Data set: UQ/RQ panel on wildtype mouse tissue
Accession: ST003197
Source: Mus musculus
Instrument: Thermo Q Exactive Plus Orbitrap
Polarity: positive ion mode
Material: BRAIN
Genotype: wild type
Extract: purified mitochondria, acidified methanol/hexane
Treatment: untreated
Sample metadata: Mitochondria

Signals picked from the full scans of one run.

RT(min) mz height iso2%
8.96 793.571 3.0e4 -
8.96 788.640 2.7e4 -
8.97 751.537 2.8e4 -
8.98 919.719 2.8e4 -
8.99 730.428 3.9e4 -
8.99 788.641 2.9e4 -
9.00 893.703 3.2e4 -
9.00 836.582 3.3e4 -
9.00 836.593 3.2e4 -
9.01 810.574 3.8e4 -
9.01 730.563 3.7e4 -
9.01 832.667 3.4e4 -
9.01 604.525 4.2e4 -
9.03 601.452 2.8e4 -
9.04 835.596 4.7e4 -
9.04 788.485 3.2e4 -
9.04 730.425 4.2e4 -
9.04 631.641 3.6e4 -
9.08 890.642 3.0e4 -
9.08 639.617 2.8e4 -
9.10 686.403 5.3e4 -
9.10 730.424 4.7e4 -
9.10 920.702 2.8e4 -
9.10 640.590 6.5e4 -
9.10 697.655 6.7e4 -
9.10 635.464 3.6e4 -
9.10 788.617 3.1e4 -
9.11 610.614 7.2e4 -
9.11 880.623 3.6e4 -
9.11 631.641 3.6e4 -
9.11 639.617 3.5e4 -
9.11 836.593 3.3e4 -
9.11 793.574 3.0e4 -
9.12 641.591 3.1e4 -
9.12 604.613 2.8e4 -
9.13 730.434 3.1e4 -
9.13 638.616 7.3e4 -
9.13 669.624 7.3e4 -
9.13 753.519 3.3e4 -
9.13 893.704 3.2e4 -
9.13 601.461 2.8e4 -
9.15 667.641 3.5e4 -
9.15 793.566 2.9e4 -
9.16 666.637 7.1e4 -
9.16 780.583 2.8e4 -
9.16 832.665 3.0e4 -
9.17 614.484 3.5e4 -
9.17 879.620 4.7e4 -
9.17 639.617 3.3e4 -
9.18 686.541 3.0e4 -
9.18 611.618 3.9e4 -
9.18 669.428 3.1e4 -
9.19 893.704 3.2e4 -
9.20 835.598 4.7e4 -
9.20 686.407 4.7e4 -
9.22 686.395 4.2e4 -
9.22 611.632 2.9e4 -
9.22 793.566 2.7e4 -
9.24 750.531 4.1e4 -
9.24 832.664 2.9e4 -
9.24 788.896 3.1e4 -
9.24 645.498 2.8e4 -
9.25 611.634 3.3e4 -
9.25 896.727 3.0e4 -
9.27 601.454 2.8e4 -
9.27 730.431 3.5e4 -
9.27 753.519 2.9e4 -
9.27 730.550 3.4e4 -
9.27 919.714 3.1e4 -
9.27 820.604 2.8e4 -
9.28 686.396 4.7e4 -
9.28 897.734 3.0e4 -
9.29 730.563 3.4e4 -
9.29 832.658 2.8e4 -
9.31 686.395 3.9e4 -
9.32 615.587 9.9e4 -
9.32 778.572 2.8e4 -
9.32 780.583 2.8e4 -
9.32 611.618 3.6e4 -
9.32 836.588 3.5e4 -
9.33 893.699 2.8e4 -
9.34 832.658 2.7e4 -
9.35 610.630 6.6e4 -
9.36 686.404 4.5e4 -
9.36 774.447 3.0e4 -
9.36 920.696 2.9e4 -
9.37 895.721 4.8e4 -
9.37 922.729 2.8e4 -
9.37 793.561 2.9e4 -
9.37 734.570 2.8e4 -
9.39 836.593 3.2e4 -
9.39 897.736 2.9e4 -
9.39 919.716 2.8e4 -
9.39 878.822 3.4e4 -
9.39 793.573 3.0e4 -
9.40 610.615 7.6e4 -
9.40 730.426 4.0e4 -
9.40 730.562 3.4e4 -
9.41 835.599 4.3e4 -
9.41 921.727 3.6e4 -
